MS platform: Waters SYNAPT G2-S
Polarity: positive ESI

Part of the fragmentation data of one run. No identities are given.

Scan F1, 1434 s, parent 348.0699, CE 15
204.8359 <100> 136.0638 <70>
204.8300 <45> 266.8337 <43>
156.9269 <36> 289.8438 <34>
189.0124 <34> 222.8446 <31>
238.9300 <29> 301.3468 <28>
240.8521 <26> 229.8294 <23>
224.9099 <22> 199.9897 <21>
266.1980 <21> 270.8376 <20>
307.8082 <20> 262.8212 <18>
248.8331 <18> 264.8372 <18>
241.8292 <17> 277.8493 <17>
290.7955 <17> 299.3314 <17>
229.8624 <16> 307.8325 <16>
277.8009 <15> 119.0349 <15>

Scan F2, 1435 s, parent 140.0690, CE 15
124.7431 <100> 125.9422 <83>
133.7575 <80> 101.5492 <66>

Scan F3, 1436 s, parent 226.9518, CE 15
132.9030 <100> 149.9076 <87>
149.9030 <44> 132.9098 <29>
152.9129 <20> 158.9320 <16>
150.9104 <15> 164.8030 <15>
135.9057 <14> 206.8238 <14>
185.2199 <13> 139.8778 <13>
150.9002 <12> 151.0857 <12>
168.9179 <12> 129.8670 <11>
208.9446 <11> 176.8938 <11>
178.9107 <10> 190.9324 <10>
106.0067 <9> 151.9200 <9>
213.0781 <9>

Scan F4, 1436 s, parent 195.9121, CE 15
118.9227 <100> 120.9510 <73>
138.9489 <42> 160.9123 <38>
104.9603 <32> 126.1442 <32>
172.9201 <25>

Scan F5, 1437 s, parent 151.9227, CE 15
123.9613 <100>

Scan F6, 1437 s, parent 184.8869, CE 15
150.9136 <100> 138.9534 <61>
140.9609 <61> 169.0825 <55>
167.9164 <49> 132.9026 <42>
150.9062 <42> 144.0572 <40>
120.9521 <38> 142.0516 <34>
136.9046 <32>

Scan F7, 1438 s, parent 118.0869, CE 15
109.4834 <100> 103.9685 <30>

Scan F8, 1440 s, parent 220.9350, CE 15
132.9030 <100> 133.9111 <84>
151.9227 <41> 170.9254 <39>
153.9191 <38> 112.9223 <30>
111.8915 <29> 138.9300 <20>
161.0959 <20> 118.9204 <19>
151.9264 <13>

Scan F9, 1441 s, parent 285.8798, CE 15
209.8723 <100> 250.9035 <15>
192.8700 <13> 201.8925 <10>
251.8230 <10> 250.8927 <10>
180.9154 <9> 210.8703 <9>
230.8795 <8> 174.9018 <8>
241.1068 <8> 210.8815 <7>
207.8797 <7> 195.0647 <7>
164.8323 <6> 211.8455 <6>
259.8833 <6> 227.8833 <6>
158.9317 <6> 130.9128 <5>
157.8921 <5> 183.8985 <5>
215.0285 <5> 184.8856 <5>
132.9009 <5> 172.8602 <5>
193.8684 <5> 193.8970 <5>

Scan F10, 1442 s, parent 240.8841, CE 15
152.9163 <100> 172.8602 <52>
166.9261 <35> 133.9041 <33>
180.9261 <33> 113.9607 <31>
120.9541 <28> 136.9032 <28>

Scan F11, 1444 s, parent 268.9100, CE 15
212.8727 <100> 224.9111 <82>
113.0616 <66> 210.8825 <65>
187.8723 <53> 228.8880 <53>
209.8708 <48> 106.0627 <47>
189.8678 <47> 160.8942 <45>
213.8614 <45> 132.9022 <44>
202.8732 <40> 194.9144 <35>
230.9162 <35> 127.8862 <34>
209.8845 <34> 250.8366 <34>
251.9071 <34> 112.9011 <32>
211.8834 <32> 128.8935 <27>
203.8873 <27> 211.8699 <27>
212.8325 <26> 233.8638 <26>
247.2639 <26> 173.8353 <24>

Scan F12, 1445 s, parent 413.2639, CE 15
217.2040 <100> 144.9305 <90>
355.7653 <62> 164.9335 <60>
259.7847 <59> 351.8142 <50>
116.9205 <46> 308.2893 <45>
274.8174 <44> 264.8055 <40>
377.1920 <39> 230.8310 <37>
196.8008 <33> 267.8185 <33>
270.1418 <32> 355.7990 <30>
111.8705 <29> 308.8459 <29>
351.7481 <29> 187.1432 <28>
278.1384 <28> 309.7899 <28>
238.8643 <27> 254.8552 <27>
266.8331 <27> 218.9011 <26>
352.8423 <26> 406.0673 <26>

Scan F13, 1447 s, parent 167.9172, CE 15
116.9201 <100> 135.1669 <70>
115.0352 <62> 126.9459 <59>
134.9417 <59> 151.0071 <48>
140.9644 <41>

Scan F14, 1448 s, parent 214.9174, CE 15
199.0246 <100> 112.9235 <90>
131.0707 <86> 195.9784 <83>
145.0721 <79> 132.9032 <76>
150.9158 <68> 135.9043 <55>
132.1605 <52> 134.8660 <52>
150.0766 <52> 188.1233 <52>
158.9030 <48>

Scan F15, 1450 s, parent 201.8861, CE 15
163.9259 <100> 149.9080 <96>
130.9076 <93> 183.9132 <79>
106.9805 <75> 140.0521 <75>
134.9411 <71> 166.1729 <68>
176.0569 <54>

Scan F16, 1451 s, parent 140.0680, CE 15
102.8971 <100> 123.0839 <89>
113.1506 <75> 136.8893 <54>

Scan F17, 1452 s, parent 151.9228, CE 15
141.2623 <100> 118.9212 <92>
128.7733 <67> 103.7535 <58>
121.4032 <58>

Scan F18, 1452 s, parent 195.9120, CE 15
180.0688 <100> 145.9107 <91>
169.0624 <68> 120.9570 <65>
136.9053 <65> 120.9522 <56>
108.0526 <55> 106.9512 <50>
122.9577 <50> 150.9082 <44>
173.0759 <44>

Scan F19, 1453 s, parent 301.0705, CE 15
211.8879 <100> 209.8712 <90>
231.8836 <60> 150.9139 <44>
274.9868 <43> 204.8306 <40>
170.0956 <40> 192.8512 <33>
144.8673 <32> 240.8546 <31>
128.8712 <29> 269.0009 <29>
111.8682 <29> 129.8829 <28>
173.8685 <28> 186.9454 <27>
192.8682 <27> 232.8344 <26>
251.1543 <25> 112.1148 <24>
237.8797 <24> 227.8806 <22>
175.1348 <20> 174.8602 <20>
157.8997 <19> 210.8787 <19>
232.9233 <19> 294.0531 <19>

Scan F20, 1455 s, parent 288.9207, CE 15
210.8732 <100> 253.2006 <74>
211.8701 <71> 233.8378 <70>
229.8743 <68> 249.8345 <65>
228.8847 <65> 245.8781 <62>
104.0607 <59> 212.8644 <52>
214.8706 <50> 145.8702 <47>
210.8349 <47> 232.8630 <44>
287.1925 <44> 255.8491 <42>
256.7378 <42> 207.8781 <41>
221.8661 <41> 138.9133 <39>
197.8419 <38> 200.8362 <38>
173.8705 <36> 186.2058 <33>
204.8508 <33> 227.8830 <33>
233.8232 <33> 130.9078 <32>

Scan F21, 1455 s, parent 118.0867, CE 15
118.0873 <100>

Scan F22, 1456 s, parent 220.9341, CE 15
132.9034 <100> 150.9114 <77>
133.9096 <71> 206.1055 <36>
116.9093 <35> 187.8762 <34>
133.9160 <31> 111.8937 <29>
140.9163 <24> 117.0706 <24>
143.8611 <23> 208.0326 <23>
132.8941 <23> 154.8972 <21>
118.0802 <20> 151.9214 <19>
149.9294 <19> 202.0541 <15>
132.9080 <15> 136.0216 <14>
147.9118 <14> 153.9311 <14>
167.8697 <14>

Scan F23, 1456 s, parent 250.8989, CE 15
149.9099 <100> 132.9041 <96>
148.9143 <72> 151.9196 <65>
192.8838 <62> 194.9057 <50>
133.9104 <42> 150.9096 <41>
216.8308 <41> 192.9095 <39>
180.8556 <38> 185.9277 <35>
169.9247 <34> 181.9211 <34>
192.9308 <34> 200.9229 <33>
158.9236 <32> 148.9087 <31>
104.9608 <30> 166.9380 <30>
124.8992 <29> 157.9113 <24>
140.9155 <22> 165.0656 <22>
200.7666 <22> 133.9240 <20>
137.0908 <20> 138.9618 <20>

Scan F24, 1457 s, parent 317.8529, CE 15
170.8645 <100> 266.1579 <95>
128.8814 <87> 283.8540 <87>
168.8580 <85> 204.9267 <79>
272.0793 <77> 185.0378 <74>
193.0542 <72> 287.8440 <72>
128.8959 <69> 302.8906 <67>
160.8880 <62> 172.8650 <59>
134.9391 <58> 171.8733 <56>
265.8309 <56> 282.8425 <56>
162.9495 <54> 193.8401 <54>
254.8317 <54> 232.8297 <51>
258.8706 <51> 287.0658 <51>
189.8649 <51> 117.1504 <49>
136.9331 <46> 280.8501 <46>

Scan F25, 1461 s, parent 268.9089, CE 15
212.8811 <100> 192.9597 <83>
196.9487 <73> 210.8767 <71>
233.8613 <70> 111.8720 <67>
191.8773 <65> 188.9853 <60>
208.8373 <60> 140.8717 <58>
156.9637 <58> 170.1010 <58>
178.9091 <55> 212.8706 <55>
230.8553 <55> 161.9773 <52>
210.8817 <51> 141.9564 <49>
206.8989 <49> 162.9114 <48>
214.9259 <47> 128.8962 <45>
142.0892 <45> 130.9121 <43>
156.8895 <38> 164.9113 <38>
168.9199 <38> 176.9098 <38>

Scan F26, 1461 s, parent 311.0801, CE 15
209.8735 <100> 210.8719 <60>
250.8994 <50> 227.8846 <38>
209.8687 <30> 211.8772 <27>
192.8700 <21> 245.8983 <20>
251.9001 <19> 189.8704 <17>
171.8588 <15> 229.8789 <14>
166.9072 <13> 268.9078 <12>
250.8572 <11> 118.9192 <11>
246.8918 <11> 211.8676 <11>
278.9048 <10> 270.8967 <9>
253.8637 <9> 228.8849 <9>
210.1297 <8> 211.2100 <8>
187.8344 <7> 247.8924 <7>
249.8369 <7> 286.9230 <7>

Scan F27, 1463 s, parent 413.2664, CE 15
129.8239 <100> 413.2664 <72>
367.7818 <47> 395.8298 <31>
366.9387 <29> 209.8728 <29>
352.7641 <29> 357.8016 <28>
241.0479 <28> 267.8027 <28>
249.0155 <24> 262.1306 <24>
278.8023 <24> 316.7632 <23>
244.8637 <22> 398.8272 <22>
179.1050 <21> 209.2139 <21>
264.8189 <21> 220.8899 <19>
263.1700 <19> 285.8134 <19>
365.3798 <18> 368.7591 <18>
171.0060 <17> 263.8111 <17>
280.8120 <17> 329.8211 <17>

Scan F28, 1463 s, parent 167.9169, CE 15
144.1532 <100> 104.9579 <57>
115.0481 <54> 140.9660 <52>
113.0455 <46> 122.8390 <46>
116.9334 <43>

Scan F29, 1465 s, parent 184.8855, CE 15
140.9661 <100> 138.9658 <46>
138.9504 <36> 131.8953 <24>
128.0611 <18> 169.0794 <17>
132.9043 <15>

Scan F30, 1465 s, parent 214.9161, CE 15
140.9203 <100> 179.9190 <66>
159.0200 <53> 151.9216 <45>
133.9127 <41> 112.9243 <39>
172.8649 <39> 173.9336 <39>
134.9082 <36> 136.9316 <34>
149.9579 <33> 150.9157 <33>
149.9079 <33> 154.9045 <31>
176.9140 <30> 142.0749 <28>
196.9648 <28> 151.9282 <26>
170.9118 <26>

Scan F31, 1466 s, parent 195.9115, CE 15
152.0543 <100> 144.1228 <57>
183.9424 <53> 124.9664 <41>
138.9532 <33> 138.9636 <32>
158.9677 <23> 116.9311 <19>
109.0521 <18> 135.9062 <14>
174.9758 <14> 141.8640 <13>

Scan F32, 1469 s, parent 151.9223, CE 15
113.9641 <100> 133.1413 <56>

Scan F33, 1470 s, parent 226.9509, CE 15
132.9026 <100> 149.9057 <84>
167.9187 <49> 183.8985 <40>
150.9145 <35> 149.9100 <32>
156.8919 <29> 191.9256 <28>
149.9911 <24> 148.9115 <22>
115.9641 <21> 156.8857 <21>
169.9155 <19> 139.8861 <19>
140.9146 <18> 151.9115 <18>
168.9516 <18> 157.8867 <15>
198.0521 <15> 132.9101 <15>
191.8631 <14> 136.9049 <13>
140.8143 <13> 167.8696 <13>

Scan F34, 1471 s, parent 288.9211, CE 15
227.8952 <100> 212.8722 <98>
209.8725 <95> 210.8707 <93>
213.8690 <76> 236.1099 <71>
188.1584 <69> 101.0652 <67>
194.8737 <63> 231.8754 <62>
144.8668 <58> 212.8408 <56>
217.1542 <49> 214.8286 <45>
245.0549 <45> 175.9137 <44>
203.8609 <44> 193.8727 <42>
200.9286 <42> 240.8780 <42>
173.0327 <40> 183.8228 <40>
121.8697 <38> 214.8938 <38>
232.8269 <38> 238.8796 <38>
210.8858 <36> 211.8659 <36>

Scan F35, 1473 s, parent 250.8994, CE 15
132.9041 <100> 151.9215 <83>
208.9834 <83> 204.8993 <74>
133.0771 <69> 151.9053 <62>
246.1139 <54> 206.9402 <48>
209.8775 <48> 169.9313 <46>
146.1270 <43> 194.9127 <43>
139.8684 <41> 175.2221 <41>
232.9516 <41> 174.8803 <39>
190.9943 <39> 133.9128 <39>
150.9154 <33> 165.9359 <33>
116.9086 <30> 151.8986 <29>

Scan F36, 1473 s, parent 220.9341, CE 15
132.9056 <100> 105.1185 <67>
133.9091 <54> 147.9131 <52>
150.9158 <49> 150.0680 <43>
134.9199 <41> 158.9221 <41>
153.9108 <39> 151.9168 <37>
119.0473 <36> 107.0492 <32>
215.1086 <31> 180.0804 <30>
204.8578 <26> 151.9212 <26>
192.8882 <22> 167.9220 <20>
166.0763 <18> 176.9836 <18>

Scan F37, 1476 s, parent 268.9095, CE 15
206.9017 <100> 180.9245 <97>
139.0376 <86> 209.8724 <77>
210.8845 <74> 196.9208 <71>
187.0565 <66> 162.9137 <57>
171.8608 <57> 192.8703 <55>
139.8679 <50> 140.8707 <50>
156.8886 <48> 260.8116 <48>
210.9014 <45> 211.7940 <45>
223.9126 <38> 132.9081 <36>
135.1182 <34> 156.8981 <34>
161.1937 <34> 220.8960 <34>
190.8775 <33> 194.8822 <33>
225.0828 <33> 264.9154 <33>
162.9354 <31> 222.8893 <29>

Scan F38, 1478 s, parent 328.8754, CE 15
287.8508 <100> 249.8282 <62>
225.8465 <44> 249.8393 <41>
158.9307 <38> 288.8460 <34>
238.1569 <32> 269.8397 <31>
304.2639 <30> 254.8246 <29>
305.8607 <29> 199.8325 <28>
274.8756 <28> 198.8472 <27>
312.8880 <25> 270.8536 <25>
222.8460 <24> 174.9006 <23>
240.8456 <23> 209.2195 <22>
211.0069 <21> 244.9114 <21>
183.9251 <19> 250.8365 <19>
309.1306 <19> 267.8471 <18>
312.0750 <18> 236.8642 <17>

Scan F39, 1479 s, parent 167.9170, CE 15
152.0644 <100> 167.9198 <75>
104.9546 <40> 132.9019 <40>

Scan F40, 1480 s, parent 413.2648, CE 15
413.2616 <100> 264.7993 <92>
351.7729 <59> 353.7720 <58>
245.8103 <53> 249.7963 <53>
274.8210 <48> 286.8555 <48>
204.8327 <45> 281.9278 <45>
212.8607 <45> 105.0721 <42>
227.9695 <42> 351.9429 <41>
244.7950 <38> 339.8288 <38>
268.8574 <37> 208.9312 <34>
378.7726 <34> 395.7230 <34>
306.7834 <33> 326.8215 <33>
380.8936 <33> 162.9388 <31>
187.8681 <31> 260.7638 <31>
267.8415 <31> 345.8535 <31>

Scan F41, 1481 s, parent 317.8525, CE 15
194.1013 <100> 180.8927 <61>
128.8726 <54> 256.8405 <46>
202.8652 <42> 200.8857 <39>
137.0587 <38> 206.8898 <38>
158.9154 <37> 193.8395 <37>
155.8555 <37> 248.8236 <34>
266.8901 <34> 214.8429 <32>
211.8546 <30> 214.8331 <30>
244.0264 <30> 282.8873 <29>
244.8429 <28> 142.9430 <26>
210.9649 <25> 233.8746 <25>
127.8660 <24> 176.8890 <24>
262.8370 <21> 286.2026 <21>
116.9410 <20> 269.8388 <20>

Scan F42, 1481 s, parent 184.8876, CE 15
122.9578 <100> 166.9321 <67>
132.9006 <59> 102.9628 <55>
100.9576 <38> 114.9198 <31>
159.1177 <30> 167.9164 <29>
156.9624 <28> 149.9026 <27>
148.0624 <23>

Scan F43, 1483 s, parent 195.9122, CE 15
127.8477 <100> 188.0502 <98>
168.0789 <52> 138.9602 <48>
114.0917 <45> 124.0641 <43>
133.9116 <33>

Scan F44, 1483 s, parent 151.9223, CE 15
134.9415 <100>

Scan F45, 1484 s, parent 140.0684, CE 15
101.8379 <100>

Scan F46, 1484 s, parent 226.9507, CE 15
132.9062 <100> 149.9081 <60>
167.9243 <47> 132.9008 <47>
168.9130 <46> 205.9867 <44>
139.9754 <42> 146.9368 <31>
208.9425 <30> 123.8512 <28>
136.9305 <27> 134.8957 <26>
154.0897 <25> 149.9027 <24>
149.9533 <23> 156.8876 <23>
133.9033 <22> 157.8915 <19>
111.8948 <18> 151.9041 <18>
141.0137 <17> 112.9189 <16>
126.9188 <16> 167.9166 <12>

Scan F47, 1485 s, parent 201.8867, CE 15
149.9072 <100> 167.9210 <55>
111.9468 <37> 117.9369 <31>
150.9168 <25> 140.0606 <24>
145.0159 <22> 145.0804 <22>
167.9117 <22>

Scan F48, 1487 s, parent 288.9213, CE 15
132.9069 <100> 212.8700 <88>
211.8669 <62> 138.9159 <62>
210.8785 <60> 209.8714 <57>
229.8777 <52> 122.9557 <39>
231.8652 <39> 113.9102 <33>
122.9468 <32> 146.0800 <32>
268.8791 <32> 116.9351 <30>
230.9075 <30> 268.1436 <30>
262.1131 <28> 272.1642 <27>
212.8601 <26> 214.8288 <26>
231.8747 <26> 122.1101 <24>
193.8923 <24> 191.8596 <23>
286.7927 <23> 221.9254 <22>
162.0095 <22> 233.0863 <22>

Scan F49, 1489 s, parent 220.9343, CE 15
151.9215 <100> 132.9070 <71>
133.9128 <62> 162.0133 <57>
137.8899 <46> 156.9762 <46>
149.9090 <39> 192.9429 <34>
186.8833 <33> 179.9194 <32>
183.0331 <30> 174.9413 <29>
182.9720 <29> 189.0705 <29>
111.8952 <28> 164.0299 <28>
113.9065 <26> 107.0733 <24>
118.9982 <21> 132.9007 <21>
129.9297 <20> 134.9001 <20>
163.0377 <20> 165.0721 <20>
169.1758 <20> 179.0485 <20>

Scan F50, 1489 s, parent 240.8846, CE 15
178.0741 <100> 231.2823 <100>
150.9145 <93> 190.9344 <93>
195.8866 <87> 184.8862 <70>
135.9082 <69> 182.9211 <67>
212.2300 <67> 134.9063 <63>
140.8723 <63> 149.9104 <63>
165.0685 <63> 179.9215 <63>
178.9636 <57> 136.9114 <55>
133.9129 <53> 173.0198 <53>
121.8826 <50> 132.9041 <50>
140.9060 <50> 204.8339 <50>
182.8834 <47> 193.0933 <47>

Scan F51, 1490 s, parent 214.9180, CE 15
133.9107 <100> 146.0979 <69>
167.9140 <64> 110.9104 <52>
149.9098 <50> 129.8794 <48>
132.9032 <47> 205.8789 <40>
150.9185 <38> 158.9265 <38>
200.9214 <38> 194.1982 <36>
